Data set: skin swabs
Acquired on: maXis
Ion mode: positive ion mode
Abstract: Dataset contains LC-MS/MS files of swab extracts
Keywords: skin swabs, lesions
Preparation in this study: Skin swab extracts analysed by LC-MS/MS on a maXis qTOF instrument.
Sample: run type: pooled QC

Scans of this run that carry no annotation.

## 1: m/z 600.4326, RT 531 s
562.408 382
388.776 342
369.251 431
311.219 603
289.240 418
233.175 732
231.198 825
228.124 495
214.154 834
174.161 415
173.155 1000
117.092 526
115.113 354
81.031 449

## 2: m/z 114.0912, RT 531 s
114.583 113
114.436 51
114.091 1000
113.079 221

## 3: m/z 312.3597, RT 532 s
312.363 1000
296.070 71
293.222 42
244.016 50
232.070 72
228.119 144
175.979 88
163.147 84
153.051 12
93.071 54

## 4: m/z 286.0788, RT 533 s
286.080 150
284.300 157
269.143 74
245.896 58
241.118 67
228.176 107
228.120 1000
226.102 60

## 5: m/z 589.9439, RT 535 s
587.551 508
367.267 135
349.256 146
291.216 460
234.177 202
228.124 282
175.135 798
173.153 743
118.098 189
117.090 1000
115.139 144
115.111 345
115.076 266
102.095 132

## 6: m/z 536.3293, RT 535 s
534.604 293
513.827 64
478.284 71
477.294 157
422.224 68
421.230 142
365.166 307
309.105 229
299.306 170
298.345 65
283.281 195
282.276 1000
253.036 125
228.121 164

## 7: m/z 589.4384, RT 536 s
587.543 319
349.256 161
291.014 155
233.174 192
231.196 280
229.218 174
228.115 282
176.133 196
175.135 382
173.152 1000
157.117 168
117.091 329
115.110 342
101.095 309

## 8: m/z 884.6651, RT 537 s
884.663 495
882.626 155
881.622 118
873.049 49
689.443 52
611.918 59
611.427 41
452.297 46
228.202 177
228.117 63
227.200 1000

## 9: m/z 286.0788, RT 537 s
284.333 133
284.178 51
239.095 167
230.130 104
228.149 157
228.118 1000
226.889 162
82.946 200

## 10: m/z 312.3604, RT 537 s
312.363 1000
310.315 71
293.140 129
282.998 24
267.194 64
237.229 91
228.111 118
139.074 94

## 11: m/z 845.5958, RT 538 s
845.594 1000
843.628 13
843.147 8
842.641 16
841.642 25
817.097 8
680.323 9
646.420 9
645.425 18
291.204 9
263.137 11
229.206 8
227.194 12
101.055 8

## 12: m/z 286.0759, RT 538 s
284.348 88
284.254 78
269.154 71
268.211 94
256.098 86
229.121 361
228.118 1000
175.143 98
109.101 101
106.062 157
80.948 92
